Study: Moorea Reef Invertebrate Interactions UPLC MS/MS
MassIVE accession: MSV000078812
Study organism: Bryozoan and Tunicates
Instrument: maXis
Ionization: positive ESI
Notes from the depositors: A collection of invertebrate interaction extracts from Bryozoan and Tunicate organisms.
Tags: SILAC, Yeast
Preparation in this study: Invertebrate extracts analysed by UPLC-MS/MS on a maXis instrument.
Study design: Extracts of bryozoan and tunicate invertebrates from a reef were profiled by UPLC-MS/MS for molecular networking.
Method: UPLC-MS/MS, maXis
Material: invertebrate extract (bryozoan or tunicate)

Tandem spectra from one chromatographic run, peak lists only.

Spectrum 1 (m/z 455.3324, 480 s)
109.9873 232
156.1729 244
162.9510 244
181.0905 285
184.0716 369
200.1984 999
203.1896 250
217.0819 268
219.2205 297
231.1552 244
237.1018 262
269.1900 268
282.6923 309
283.2618 606
284.2929 303
315.2200 244
350.2998 244
383.1391 285
399.1562 297
439.4279 244
453.3355 250
455.3288 975

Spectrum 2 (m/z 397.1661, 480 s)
104.1065 595
147.1152 521
155.0069 776
184.0709 425
195.1564 468
229.1998 393
241.9562 574
247.2536 425
252.1064 468
253.1651 436
269.1476 478
269.1835 425
284.8735 425
296.2956 489
317.1829 404
321.9187 425
325.2076 882
355.2309 457
365.6527 999
372.1623 627
377.3062 446
381.1484 500

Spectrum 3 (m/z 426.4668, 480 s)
105.0625 148
119.0852 172
129.0661 210
133.0989 162
147.1153 307
163.0450 172
164.1949 162
167.0206 203
168.0427 165
175.1183 162
184.0715 265
230.2479 999
231.2426 220
268.0328 141
268.0882 148
269.1802 190
286.2987 162
304.1876 138
310.2185 172
392.3585 155
399.3072 193
426.4684 320

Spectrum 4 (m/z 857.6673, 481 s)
95.0486 463
126.0516 452
185.0761 442
204.0849 631
206.0860 536
220.9364 536
264.1298 431
294.9448 494
336.1201 452
383.1703 463
389.2484 400
389.8607 515
418.2952 421
453.2353 442
659.2879 641
729.4803 862
730.4727 725
788.5642 736
789.5572 999
790.5549 568
790.6017 494
857.6658 925

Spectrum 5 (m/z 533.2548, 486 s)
104.1071 259
120.0986 233
151.0723 118
172.0155 149
186.0782 113
283.2036 118
288.2668 120
302.0780 120
341.1770 297
362.3921 113
380.4373 136
422.8300 118
435.3505 131
464.3439 182
465.3461 169
514.2193 161
515.2443 697
516.2427 330
517.2530 269
530.2363 123
531.2237 192
533.2518 999

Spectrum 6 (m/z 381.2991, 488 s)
98.9860 287
120.9415 340
145.1017 385
155.0117 359
161.9622 287
169.1013 359
170.0700 340
173.0660 333
193.0558 307
198.1322 313
237.0955 281
255.1657 294
273.8403 327
295.1895 313
295.2125 287
313.2047 999
313.2175 895
331.1370 320
331.2116 888
331.2746 313
332.2209 320
349.2296 340

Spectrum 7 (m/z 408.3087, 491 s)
109.0608 205
123.0746 212
133.0321 201
136.0738 384
161.1354 179
164.1031 501
166.0578 176
171.1259 205
172.9873 168
175.1127 333
178.1193 220
191.1073 457
192.1371 212
222.1007 176
248.1599 256
250.1767 999
251.0393 172
266.1708 209
300.1281 183
343.2435 194
391.3302 344
392.3341 220

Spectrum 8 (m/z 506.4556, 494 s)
112.0292 53
124.8507 47
200.1999 544
201.2032 140
212.1544 53
223.2019 51
227.8435 44
228.2317 999
228.2670 48
229.2318 230
230.2354 47
236.1622 47
245.1604 41
299.1677 41
318.2141 43
353.2614 41
428.2998 44
443.3930 41
456.9984 42
465.3101 54
492.1672 47
506.4542 376

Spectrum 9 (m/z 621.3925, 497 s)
121.0991 44
145.0753 47
184.0793 49
235.1394 46
263.1216 58
287.2179 47
297.1758 50
309.2765 46
310.2392 50
325.2135 53
351.1897 51
389.2048 45
397.7662 67
415.3670 49
431.3968 45
437.2496 45
479.3367 58
529.3257 176
530.3334 101
531.3463 49
542.5822 51
621.3884 999

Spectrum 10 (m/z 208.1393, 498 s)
100.9927 515
106.9052 172
131.0826 999
134.9916 293
147.1163 313

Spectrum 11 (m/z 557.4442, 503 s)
172.0628 27
245.1608 45
271.0598 25
288.9282 26
302.3137 25
345.2368 24
378.2883 999
378.4299 25
378.7898 412
379.2899 141
379.7942 46
380.2930 36
380.7851 41
381.2999 25
387.3007 49
387.8127 30
415.2740 42
443.2719 27
478.1663 25
495.2922 25
554.5106 30
555.5310 49

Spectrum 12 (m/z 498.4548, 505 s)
50.0047 235
133.0895 240
158.9596 443
210.1342 235
214.2098 255
223.2197 306
226.9516 260
228.2309 403
229.1874 265
242.2477 820
256.2595 459
257.2699 285
269.2440 714
270.2885 275
274.2879 240
283.2613 662
312.2940 235
341.2382 296
432.2479 250
439.3759 474
496.3207 275
498.4532 999

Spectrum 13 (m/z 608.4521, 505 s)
116.0658 19
197.1310 20
232.9667 22
276.1721 17
284.3008 18
325.9706 19
337.2781 30
358.0663 17
358.6725 19
414.8197 22
423.3882 25
425.3985 20
430.3149 24
430.8101 29
454.8960 26
474.8054 19
546.2993 18
566.7324 18
601.1076 17
604.5015 19
605.3915 27
608.4479 999

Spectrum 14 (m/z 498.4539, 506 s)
106.0862 286
119.0937 311
130.0825 329
144.0974 329
211.0607 305
214.2162 323
214.2385 329
232.2235 286
233.2431 329
242.2458 999
256.2592 359
269.2429 816
270.2757 487
271.2776 323
274.2780 329
283.2590 530
310.6841 329
329.2249 317
341.2294 317
439.3844 578
496.2659 335
498.4485 621

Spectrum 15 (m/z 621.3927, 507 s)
106.0515 128
107.0822 116
175.1077 113
175.1313 116
177.0883 165
191.1866 109
220.1047 109
226.9468 109
269.2029 128
319.1659 104
408.7780 104
413.2417 121
425.2881 101
435.6541 138
436.3975 121
515.3016 195
527.3130 118
532.3456 123
617.8765 106
618.3869 123
619.3787 999
621.3888 646

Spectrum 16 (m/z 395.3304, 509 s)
123.1167 445
154.9424 344
155.0117 361
157.1007 999
159.1170 378
171.1206 495
185.0786 537
185.1273 395
221.1446 353
235.1029 361
237.1643 420
252.9181 386
262.1486 403
294.1389 353
311.3437 344
314.2105 411
317.1578 445
343.3691 420
353.2466 714
359.2493 353
369.1903 361
393.4226 386

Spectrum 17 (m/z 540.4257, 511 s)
99.0967 91
119.0850 105
132.0932 95
139.0823 101
172.0651 132
181.0982 97
199.1131 118
207.1148 110
221.0970 112
227.9545 120
254.2513 89
270.2675 108
327.1854 91
377.3209 114
379.2745 105
395.9749 95
418.1928 116
424.4718 91
438.2522 112
525.1876 116
538.3832 91
540.4258 999

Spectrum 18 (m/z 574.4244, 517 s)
177.1610 69
180.1812 55
188.8859 57
226.9435 58
243.2071 55
258.0456 62
272.2575 216
300.2877 999
300.3477 58
305.7847 62
318.3025 55
322.2142 62
402.4101 283
403.4136 101
405.4184 62
420.4140 70
421.4167 119
437.2490 100
500.3869 79
556.4138 62
556.4802 58
557.4221 86

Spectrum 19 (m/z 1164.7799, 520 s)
256.2534 128
423.0309 131
463.8653 135
509.3378 173
511.3597 150
512.5016 999
513.4990 608
513.5576 229
514.5098 473
535.4924 161
536.5024 176
578.5101 364
579.5106 319
583.4261 195
649.2993 131
650.8409 143
651.5210 139
653.4618 131
741.6326 154
802.6422 169
1058.5074 173
1063.3339 158

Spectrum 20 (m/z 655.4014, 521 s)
125.0943 781
168.0965 532
171.7991 491
183.1147 798
184.1256 451
191.1095 467
195.1040 677
221.1414 459
227.1354 467
245.1342 725
263.1411 483
264.1972 500
265.1551 628
276.1952 580
289.2403 451
313.2028 596
328.2172 790
354.2243 516
386.3102 459
409.2512 516
620.4070 999
621.9078 451

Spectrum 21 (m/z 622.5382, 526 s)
119.0850 303
121.1034 285
176.1118 291
179.0937 297
216.9234 335
217.0787 272
252.2258 291
254.2610 398
285.1821 322
285.2929 335
302.8947 266
333.2721 386
342.3047 322
351.3000 316
408.2109 310
439.2106 354
439.2731 259
500.4131 259
554.2684 291
610.5168 379
620.3882 715
622.5345 999

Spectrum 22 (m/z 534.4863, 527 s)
135.0286 135
137.0632 130
144.0757 215
165.0727 155
200.2037 138
204.1375 127
221.1180 130
228.2339 223
229.2323 206
235.1304 124
250.1706 127
256.2621 999
257.2606 539
258.2825 141
283.2843 147
309.2101 135
309.2731 161
442.3092 127
531.3918 251
532.3574 350
532.8887 127
534.4815 604

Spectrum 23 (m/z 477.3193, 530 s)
97.0700 304
125.0620 310
133.0575 317
135.0032 277
148.0612 290
149.1304 331
153.0541 695
224.9199 338
240.1187 364
254.0657 263
265.0873 283
273.9457 317
294.1697 283
305.1699 351
337.1907 277
362.2754 412
365.1916 716
377.2325 277
417.3004 432
418.2951 351
475.4965 304
477.3173 999

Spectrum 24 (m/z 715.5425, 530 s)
122.1036 54
161.0977 56
179.1747 115
183.0307 59
184.0727 999
186.0816 61
229.1906 56
257.2167 53
259.1655 53
265.7516 65
274.2454 85
292.2590 53
324.2495 59
334.7627 57
339.2922 125
344.2942 54
354.3016 60
355.3070 57
429.3298 65
447.2867 74
515.4657 78
680.4434 56

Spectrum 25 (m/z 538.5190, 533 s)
130.1212 184
185.0788 224
200.2017 302
225.0602 171
226.9546 155
227.1987 155
254.2580 179
256.2619 999
282.2844 159
291.0397 167
309.2734 498
343.1888 175
365.3358 640
389.1776 216
395.2674 188
413.3228 196
469.2489 175
494.5976 179
509.2036 163
536.2494 167
536.4751 204
538.5174 746

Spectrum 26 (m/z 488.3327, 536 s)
144.8695 362
191.0080 170
226.9532 214
263.1194 230
308.9055 236
352.8955 181
353.1347 220
371.6827 192
376.2405 340
389.3268 258
423.3055 181
423.7598 247
431.3930 187
433.8960 176
447.2676 203
447.3560 220
449.3353 236
471.3365 209
483.1418 148
485.4792 170
485.9570 390
488.3288 999

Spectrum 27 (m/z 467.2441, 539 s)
96.0886 706
101.0586 930
111.1143 913
123.0791 964
125.0023 999
140.9628 655
142.0724 551
180.9938 723
214.9854 672
249.1113 517
279.1648 689
290.6967 947
329.2465 585
346.1904 551
399.7836 792
400.4600 585
404.3941 568
424.4842 517
427.2433 930
428.2831 534
464.3365 740
464.7780 723

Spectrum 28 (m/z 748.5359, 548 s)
48.0027 32
139.0145 38
168.0762 80
178.2299 37
184.0724 538
185.0773 44
186.0816 40
265.2527 30
298.9135 30
302.2100 30
341.3012 34
342.9604 30
411.3196 44
561.5295 49
563.5394 69
569.4639 31
688.4727 32
705.3956 34
744.5686 36
745.5748 31
746.5967 52
748.5338 999

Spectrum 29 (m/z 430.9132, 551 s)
149.0916 182
158.9630 999
159.0845 166
191.7702 226
208.1584 159
221.1181 135
226.9502 833
253.1461 139
269.1862 123
280.0033 127
317.1013 147
333.2108 202
333.8864 163
361.3372 139
362.9269 119
372.3042 178
379.2596 174
412.2964 178
428.2920 135
429.1280 166
429.2919 182
429.3506 139

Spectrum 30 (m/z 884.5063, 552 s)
175.1341 380
226.9530 234
361.3259 251
408.1913 245
540.5461 275
568.5197 240
569.5231 356
613.0659 240
627.5280 333
658.3577 257
663.5427 280
748.5283 999
748.7297 240
749.5391 567
750.5200 292
751.5219 263
752.5934 315
754.4606 269
813.5986 263
818.5767 240
819.6425 251
882.6429 240

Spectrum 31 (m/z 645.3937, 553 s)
124.0365 325
133.0989 383
137.0702 425
158.9603 450
247.8106 425
258.7431 500
267.1413 350
282.9130 433
292.2388 416
311.3124 333
331.7818 333
341.3012 350
387.2809 375
392.8550 366
443.3223 350
493.3024 341
535.2872 333
554.3265 350
585.3719 533
586.3727 566
643.2879 358
645.3868 999

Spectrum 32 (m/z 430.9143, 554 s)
90.9776 525
131.0873 144
133.1402 98
158.9623 999
184.0817 201
185.1329 180
198.9563 129
226.9477 113
233.1553 216
307.0946 196
311.2844 134
322.8723 175
336.8806 258
353.1385 149
363.1772 185
363.2492 221
372.3158 237
375.2036 237
405.2191 165
406.2247 149
429.3012 190

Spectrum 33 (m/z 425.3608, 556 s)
64.0688 333
158.8338 219
161.9775 422
164.9936 138
247.2035 341
264.7313 171
276.6982 366
307.1607 268
326.1326 284
351.2123 235
421.1352 244
423.2277 325
425.3558 999

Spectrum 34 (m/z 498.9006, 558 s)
90.9778 272
130.0803 201
137.0561 183
143.0938 138
158.9621 999
161.0194 170
175.1471 170
212.2327 165
249.1491 187
252.8896 170
258.2856 152
259.1910 165
299.2882 201
311.2981 388
313.3297 183
336.2125 196
364.9984 170
459.2207 147
479.2540 219
496.3082 183
496.8246 170
497.2725 165

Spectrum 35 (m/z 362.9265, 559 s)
90.9777 427
158.9624 999
161.1281 214
184.0732 203
226.9483 427
278.9127 235
300.8871 214
301.8885 171
303.1685 160
317.0695 166
361.1558 326
361.2290 523
361.2770 166
361.3259 155

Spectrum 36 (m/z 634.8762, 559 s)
98.9841 132
106.0515 135
109.1004 130
143.0201 135
154.1019 132
158.9666 245
186.0053 132
216.1451 124
226.9499 999
237.2212 118
264.2666 130
362.9220 158
385.2911 115
392.8471 132
428.8314 118
481.2550 121
488.4022 121
495.4649 161
498.3734 144
507.4816 115
563.5217 144
632.5076 161

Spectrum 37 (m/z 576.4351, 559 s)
132.8351 409
133.1035 300
198.0539 363
210.1316 354
217.1023 427
264.9288 318
292.2727 427
301.2012 454
327.9454 345
367.1107 418
389.2522 400
404.3146 409
404.4246 999
405.4283 663
406.4210 327
422.4329 726
449.3690 318
502.4144 354
512.2602 409
515.4839 354
539.2982 309
576.4336 472

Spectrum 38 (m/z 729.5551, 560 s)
101.0387 50
125.0087 58
130.0940 57
158.9641 56
167.9782 77
176.2228 53
184.0727 999
185.0747 110
186.0852 62
226.9511 51
277.1815 57
302.3102 50
518.8038 48
521.4938 51
549.4611 48
559.3660 48
591.4095 72
644.4839 58
685.2274 48
686.2333 103
701.4866 51
712.5344 71

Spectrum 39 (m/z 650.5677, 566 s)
76.0369 231
109.0995 519
115.0856 377
158.9721 240
184.0717 219
221.1506 231
226.9512 364
235.1469 227
341.2313 219
351.3000 394
370.3203 240
506.8723 236
518.2421 236
543.3405 317
589.3989 999
590.4023 412
591.4030 249
647.5483 618
648.3642 227
648.4074 279
648.5623 412
650.5716 909

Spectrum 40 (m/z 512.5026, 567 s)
107.9773 226
117.0559 247
226.2519 220
228.2263 285
244.2478 242
256.2617 876
262.8641 220
274.2685 242
283.2596 999
284.2659 344
286.3133 311
288.3146 322
299.8908 247
311.2968 473
312.3097 274
335.2178 242
411.2106 269
419.7730 247
460.9360 226
466.1045 290
510.5552 532
512.5026 945

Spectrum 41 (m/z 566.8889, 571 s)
105.0706 121
131.0849 134
158.9630 123
159.1161 153
159.9687 163
168.9281 206
185.1382 185
194.1157 123
201.1335 126
213.9574 131
217.1638 166
226.9503 999
227.9562 123
240.1556 134
282.2910 139
299.3640 126
311.2911 134
311.3171 134
320.8595 134
538.9330 126
549.4375 145
565.3615 161

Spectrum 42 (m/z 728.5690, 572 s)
117.0924 152
122.9644 152
184.0308 143
184.0709 999
185.0699 156
221.1327 146
226.9513 402
245.2268 146
262.2501 629
263.2672 143
277.2726 143
299.1953 360
382.3299 146
454.1797 146
454.2772 159
456.8328 149
530.4831 234
548.5061 457
563.5460 156
685.2230 357
725.6860 146
728.5727 169

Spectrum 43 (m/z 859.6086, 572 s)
146.9765 90
184.0741 106
226.9533 90
255.1943 90
306.9862 101
388.3225 92
431.2688 101
441.2953 999
441.9118 122
442.3018 521
443.2986 92
622.5226 92
678.6129 90
727.4612 97
782.6017 99
788.5556 99
798.5905 101
801.4933 95
803.5894 95
806.5804 92
856.5661 99
857.6752 122

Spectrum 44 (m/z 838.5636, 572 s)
129.0502 150
131.0052 117
184.0721 999
185.0778 202
217.0875 156
218.9171 128
226.9486 423
259.1366 145
295.0299 131
322.1683 153
362.9243 437
430.9169 470
432.9158 131
441.2839 134
498.8976 207
581.3192 120
743.5624 136
768.5713 156
769.5807 128
770.5768 442
771.5732 396
774.4980 134

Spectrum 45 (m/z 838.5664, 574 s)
123.0835 170
158.9632 170
184.0727 999
185.0788 317
186.0676 177
226.9505 534
286.9112 166
294.1388 173
294.9376 321
309.1925 188
362.9274 804
371.1687 202
430.9141 804
441.2973 170
521.2798 206
566.8179 180
685.1672 180
728.8295 191
770.5698 574
771.5831 418
792.5460 173
822.7423 180

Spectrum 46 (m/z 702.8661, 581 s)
171.9636 121
184.0727 471
226.9499 439
279.2689 184
325.2744 182
339.2871 608
362.3375 305
362.9242 521
363.9293 152
364.2606 171
366.1205 132
392.2812 121
403.7668 116
430.9107 999
431.9082 189
498.8989 360
566.8887 159
699.4124 148
699.5438 132
699.6268 118
700.4752 539
700.5608 166

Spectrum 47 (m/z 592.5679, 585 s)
127.8398 115
175.1316 115
217.7448 113
265.2301 130
283.2587 337
284.2927 615
285.3001 264
312.3278 431
312.3698 113
320.8611 177
336.3253 483
337.3340 179
338.3372 304
339.3405 144
340.3577 115
351.1679 118
352.2533 132
354.3244 151
413.1128 113
577.9201 122
590.5474 950
592.5624 999

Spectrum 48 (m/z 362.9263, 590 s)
90.9765 855
131.9472 344
158.9609 999
169.0626 233
226.9473 411
251.0428 488
259.9058 55
283.1104 355
293.1337 289
296.2578 377
303.1858 477
321.7723 389
360.3624 211
361.1974 500

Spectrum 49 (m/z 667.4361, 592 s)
93.0675 446
112.0851 482
134.1104 500
134.9986 482
143.0826 803
145.0979 606
173.1283 803
195.1162 731
212.1604 562
213.1639 544
215.1432 999
221.1298 696
223.1471 812
226.9510 740
255.2071 437
266.1960 616
268.1759 518
283.2844 437
302.2237 437
424.2715 482
642.9144 446
665.4507 678

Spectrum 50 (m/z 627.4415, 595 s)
119.0826 460
121.1014 424
123.1161 433
137.0995 451
143.0939 433
145.0977 999
149.0917 681
157.1022 699
171.1067 433
197.1454 433
210.1432 433
213.1600 575
218.9165 495
226.9567 442
275.1951 451
301.1944 460
317.2299 451
415.3878 460
495.3324 442
624.5118 592
625.3253 477
625.4487 530

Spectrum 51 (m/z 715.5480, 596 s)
149.1354 225
158.0727 246
182.0768 195
184.0739 999
193.0864 285
205.1078 208
226.9459 251
235.1336 199
240.9271 212
270.9748 260
275.2049 285
339.2943 186
362.9271 186
383.1314 195
449.3650 208
490.4221 186
519.2436 190
647.5571 943
648.3730 190
648.5712 290
713.5012 298
713.5973 415

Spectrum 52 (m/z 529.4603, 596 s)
111.0055 138
120.0030 147
140.1412 271
189.0450 127
203.1355 116
254.2106 111
272.2532 136
285.9657 119
294.9414 122
302.1375 141
342.2537 113
342.2905 122
415.2581 113
417.2221 160
441.3731 133
459.3108 119
461.2737 113
526.5616 174
527.0866 180
527.4038 119
527.6027 127
529.4561 999

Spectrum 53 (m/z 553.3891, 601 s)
135.0820 190
142.9299 183
169.1042 201
202.1732 179
226.9530 183
228.2465 216
253.1115 186
295.3174 157
312.2996 179
313.1817 999
313.2141 171
314.1823 306
315.1898 186
363.2798 201
394.2719 157
488.3940 164
512.5714 186
517.4055 179
540.1860 160
550.6280 179
551.3440 324
551.6479 194

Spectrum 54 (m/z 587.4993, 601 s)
151.0752 214
158.9658 305
194.0855 279
207.1326 209
258.1646 218
267.7661 218
284.2946 999
286.2989 201
301.2913 192
312.3246 218
332.1953 214
394.1337 214
498.4583 209
499.4795 279
521.3990 192
525.5143 218
543.4824 214
569.4893 257
581.8526 196
584.4497 249
585.4978 506
587.5009 755

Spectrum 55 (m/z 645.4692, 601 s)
120.9614 66
122.0972 61
184.0764 73
189.1299 70
216.9179 62
239.1836 77
246.2290 62
342.3679 66
366.8062 83
376.9008 62
434.2804 63
477.3886 72
529.8301 69
539.5435 65
576.4580 79
581.4207 63
634.8012 72
643.4523 132
643.4921 144
643.5372 121
643.5822 87
645.4706 999

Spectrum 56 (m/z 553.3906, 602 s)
144.9319 243
158.1103 222
161.1055 275
171.1094 291
204.0695 233
214.2196 238
247.1287 222
253.1653 254
288.2845 243
313.1799 999
314.1758 238
325.2893 285
395.4813 301
447.3352 243
468.1512 238
483.3739 243
491.3609 259
499.3334 285
512.0941 227
550.6303 254
551.3116 360
551.4120 259

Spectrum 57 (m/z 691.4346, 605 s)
96.0225 411
109.0962 378
157.0913 353
189.1405 386
203.1469 361
226.9460 999
230.9283 420
256.2885 369
293.2220 395
352.2155 479
423.3706 411
450.2968 361
525.4343 361
550.3983 479
593.3214 453
622.4928 495
627.3848 579
631.4008 411
689.4490 562
689.5605 512
689.6185 361
691.4366 688

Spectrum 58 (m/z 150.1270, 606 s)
106.0597 489
107.8905 177
118.0651 385
119.0548 281
119.9963 250
120.0765 520
121.0783 312
121.0926 593
122.0861 354
133.0803 624
134.0980 479
135.1045 999
136.1027 520
150.1255 864

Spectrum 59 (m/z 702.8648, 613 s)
115.8711 78
137.0633 60
226.9511 999
227.9536 92
266.2839 60
280.2698 62
294.9384 82
325.2763 71
339.3114 66
340.3026 73
345.2776 65
347.1392 73
362.9247 357
370.1583 63
371.2804 65
430.9068 155
467.3338 66
529.3036 69
563.5325 87
583.7345 63
667.2352 609
700.6472 110

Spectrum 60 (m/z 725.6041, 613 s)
131.0800 768
132.0867 461
135.0011 423
157.0641 377
164.0058 561
175.0210 377
176.9974 377
177.1218 384
184.0703 569
226.9480 891
251.0966 692
279.1189 507
308.1656 377
328.1654 469
395.3262 599
396.3256 476
413.3362 999
428.2346 400
591.4219 653
659.4698 692
686.4368 538
725.5952 815

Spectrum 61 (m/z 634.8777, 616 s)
137.0608 61
142.9392 62
158.9634 302
176.1332 69
191.1426 61
226.9504 999
239.1857 56
277.1747 59
283.2656 57
315.1420 62
325.2099 57
329.1999 57
335.1667 61
339.3416 64
362.9244 85
381.1675 62
403.3232 61
465.8123 59
517.4498 59
591.4211 87
600.9373 66
633.3452 57

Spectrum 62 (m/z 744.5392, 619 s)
62.0395 168
125.0043 161
184.0708 568
185.0728 198
191.1593 175
191.1813 171
221.1626 205
226.9485 452
269.1007 188
270.9759 219
283.2913 164
296.2888 161
311.1164 178
316.1424 178
352.2831 233
352.8994 181
612.4871 175
669.2216 175
740.6483 192
741.6160 215
742.5209 455
744.5333 999

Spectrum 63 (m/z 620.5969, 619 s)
121.0686 152
132.9888 135
158.9634 130
165.9454 149
171.8646 144
181.1226 138
216.9197 229
217.2519 157
226.9471 317
284.9139 119
301.1944 119
309.2699 132
311.2968 370
336.3185 500
337.3225 193
347.2800 119
354.3340 138
362.9233 119
364.1900 210
425.2352 149
617.5416 132
620.5938 999
